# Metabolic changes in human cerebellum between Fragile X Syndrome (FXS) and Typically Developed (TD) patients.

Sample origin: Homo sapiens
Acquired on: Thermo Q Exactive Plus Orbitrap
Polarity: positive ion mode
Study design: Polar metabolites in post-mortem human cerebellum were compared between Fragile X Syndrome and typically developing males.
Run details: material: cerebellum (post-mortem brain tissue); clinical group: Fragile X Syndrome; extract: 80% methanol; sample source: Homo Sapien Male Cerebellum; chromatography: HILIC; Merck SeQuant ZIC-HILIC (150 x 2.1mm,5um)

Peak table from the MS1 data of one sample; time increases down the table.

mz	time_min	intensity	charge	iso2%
536.165	12.16	2.2e4	-	-
149.096	12.16	2.2e4	-	-
226.180	12.16	2.2e4	-	-
128.144	12.16	1.8e4	-	-
74.095	12.18	5.5e4	-	-
134.081	12.18	3.9e4	-	-
249.929	12.18	3.3e4	-	-
182.118	12.18	2.5e4	-	-
152.071	12.20	2.8e4	-	-
195.088	12.20	2.3e4	-	-
257.914	12.20	2.1e4	-	-
253.216	12.20	1.8e4	-	-
388.181	12.23	2.3e4	-	-
171.100	12.23	2.1e4	-	-
988.644	12.23	1.9e4	-	-
254.898	12.25	2.5e4	-	-
139.942	12.25	2.4e4	-	-
182.165	12.25	2.2e4	-	-
192.138	12.25	2.1e4	-	-
258.170	12.25	2.1e4	-	-
134.081	12.28	4.4e4	-	-
247.897	12.28	2.5e4	-	-
155.957	12.28	2.1e4	-	-
201.160	12.28	1.9e4	-	-
300.906	12.30	3.2e4	-	-
124.076	12.30	2.7e4	-	-
258.911	12.30	2.5e4	-	-
256.263	12.30	2.2e4	-	-
156.955	12.30	2.2e4	-	-
610.184	12.30	2.2e4	-	-
152.107	12.33	2.6e4	-	-
87.045	12.33	2.4e4	-	-
180.138	12.33	2.4e4	-	-
158.165	12.33	2.1e4	-	-
137.071	12.35	1.8e5	-	-
265.104	12.35	3.1e4	-	-
166.065	12.35	2.3e4	-	-
418.380	12.35	2.2e4	-	-
164.107	12.35	2.0e4	-	-
117.139	12.35	1.8e4	-	-
126.103	12.37	2.7e4	-	-
183.102	12.37	2.7e4	-	-
255.097	12.40	6.1e4	-	-
210.197	12.40	2.9e4	-	-
182.009	12.40	2.3e4	-	-
124.043	12.42	3.3e4	-	-
577.414	12.42	3.3e4	-	-
173.165	12.42	2.4e4	-	-
300.254	12.42	1.9e4	-	-
156.984	12.42	1.8e4	-	-
74.098	12.45	1.3e5	-	-
532.384	12.45	5.9e4	-	-
232.165	12.45	3.6e4	-	-
171.142	12.45	3.2e4	-	-
245.057	12.45	2.9e4	-	-
107.049	12.45	2.4e4	-	-
143.154	12.45	2.1e4	-	-
191.103	12.47	1.6e5	-	-
246.181	12.47	8.4e4	-	-
169.095	12.47	6.2e4	-	-
231.069	12.47	3.3e4	-	-
333.169	12.47	3.1e4	-	-
144.066	12.47	2.3e4	-	-
308.997	12.47	2.3e4	-	-
191.023	12.47	2.1e4	-	-
174.149	12.47	1.8e4	-	-
191.077	12.49	1.2e5	-	-
244.059	12.49	1.1e5	-	-
225.014	12.49	3.5e4	-	-
160.116	12.49	2.7e4	-	-
358.201	12.52	2.8e4	-	-
181.122	12.52	2.2e4	-	-
437.345	12.52	1.9e4	-	-
251.201	12.52	1.8e4	-	-
157.984	12.52	1.6e4	-	-
212.086	12.54	6.7e4	-	-
243.025	12.54	3.3e4	-	-
365.105	12.54	3.3e4	-	-
166.086	12.54	2.5e4	-	-
188.092	12.54	2.4e4	-	-
83.050	12.54	2.3e4	-	-
246.054	12.57	4.1e4	-	-
89.073	12.57	2.9e4	-	-
195.088	12.57	2.5e4	-	-
258.279	12.57	2.4e4	-	-
184.133	12.57	2.3e4	-	-
294.206	12.57	2.2e4	-	-
182.191	12.57	1.8e4	-	-
164.107	12.59	2.5e4	-	-
182.118	12.59	2.2e4	-	-
158.922	12.59	1.4e4	-	-
174.112	12.62	2.5e4	-	-
139.087	12.64	2.6e4	-	-
285.181	12.64	2.3e4	-	-
171.100	12.64	2.2e4	-	-
149.096	12.64	2.2e4	-	-
325.220	12.64	2.1e4	-	-
100.040	12.64	2.1e4	-	-
164.128	12.64	2.0e4	-	-
610.183	12.66	2.3e4	-	-
84.064	12.66	1.9e4	-	-
125.082	12.66	1.8e4	-	-
134.081	12.69	3.4e4	-	-
230.139	12.69	2.1e4	-	-
114.105	12.69	2.0e4	-	-
294.227	12.69	1.8e4	-	-
190.050	12.71	2.8e4	-	-
258.170	12.71	2.6e4	-	-
184.170	12.71	2.6e4	-	-
236.868	12.71	2.0e4	-	-
488.358	12.74	2.9e4	-	-
183.186	12.74	2.5e4	-	-
137.046	12.74	2.4e4	-	-
107.967	12.74	1.9e4	-	-
212.086	12.76	5.9e4	-	-
126.091	12.76	2.9e4	-	-
154.123	12.76	2.4e4	-	-
138.091	12.76	2.3e4	-	-
239.106	12.76	2.3e4	-	-
180.138	12.76	2.2e4	-	-
278.211	12.76	2.1e4	-	-
96.064	12.76	1.8e4	-	-
210.197	12.76	1.8e4	-	-
344.059	12.78	8.5e4	-	-
714.642	12.78	4.2e4	-	-
87.045	12.78	2.4e4	-	-
199.133	12.78	2.4e4	-	-
211.169	12.78	2.1e4	-	-
256.263	12.78	2.1e4	-	-
105.074	12.78	1.8e4	-	-
194.154	12.78	1.8e4	-	-
367.135	12.81	6.4e4	-	-
134.081	12.81	3.6e4	-	-
124.112	12.81	3.0e4	-	-
89.073	12.81	2.8e4	-	-
155.957	12.81	2.2e4	-	-
83.050	12.81	2.1e4	-	-
137.025	12.81	1.9e4	-	-
182.190	12.81	1.8e4	-	-
255.195	12.81	1.7e4	-	-
366.041	12.83	2.7e4	-	-
81.070	12.83	2.4e4	-	-
119.090	12.86	2.5e4	-	-
84.045	12.86	2.2e4	-	-
151.087	12.86	2.2e4	-	-
185.117	12.86	2.1e4	-	-
134.080	12.88	3.4e4	-	-
153.102	12.88	2.7e4	-	-
155.047	12.88	2.1e4	-	-
136.112	12.88	2.0e4	-	-
221.928	12.88	2.0e4	-	-
175.110	12.91	4.0e4	-	-
336.311	12.91	2.9e4	-	-
139.075	12.91	2.5e4	-	-
141.051	12.91	2.4e4	-	-
213.148	12.91	2.2e4	-	-
115.095	12.91	2.2e4	-	-
231.039	12.93	2.9e4	-	-
73.077	12.93	2.8e4	-	-
164.128	12.93	2.2e4	-	-
131.082	12.93	1.8e4	-	-
386.206	12.95	5.1e4	-	-
215.094	12.95	4.8e4	-	-
175.127	12.95	4.3e4	-	-
272.065	12.95	4.1e4	-	-
796.540	12.95	3.2e4	-	-
168.102	12.95	2.8e4	-	-
114.055	12.95	2.7e4	-	-
184.181	12.95	2.5e4	-	-
536.165	12.95	2.4e4	-	-
714.558	12.98	5.7e4	-	-
179.090	12.98	3.3e4	-	-
171.157	12.98	2.8e4	-	-
258.939	12.98	2.7e4	-	-
166.064	12.98	2.5e4	-	-
166.086	12.98	2.1e4	-	-
219.109	13.00	1.6e5	-	-
219.083	13.00	8.7e4	-	-
650.897	13.00	6.4e4	-	-
158.093	13.00	5.3e4	-	-
213.075	13.00	4.3e4	-	-
129.114	13.00	4.2e4	-	-
195.138	13.00	2.1e4	-	-
176.116	13.03	1.2e5	-	-
768.967	13.03	9.3e4	-	-
846.064	13.03	5.3e4	-	-
130.098	13.03	5.0e4	-	-
253.020	13.03	4.8e4	-	-
845.763	13.03	4.7e4	-	-
651.051	13.03	3.3e4	-	-
769.059	13.05	1.3e5	-	-
98.985	13.05	2.6e4	-	-
274.274	13.05	2.4e4	-	-
235.057	13.05	2.4e4	-	-
255.016	13.05	2.3e4	-	-
173.165	13.05	2.3e4	-	-
87.045	13.05	2.1e4	-	-
769.332	13.08	1.2e5	-	-
100.040	13.08	2.3e4	-	-
769.241	13.10	1.7e5	-	-
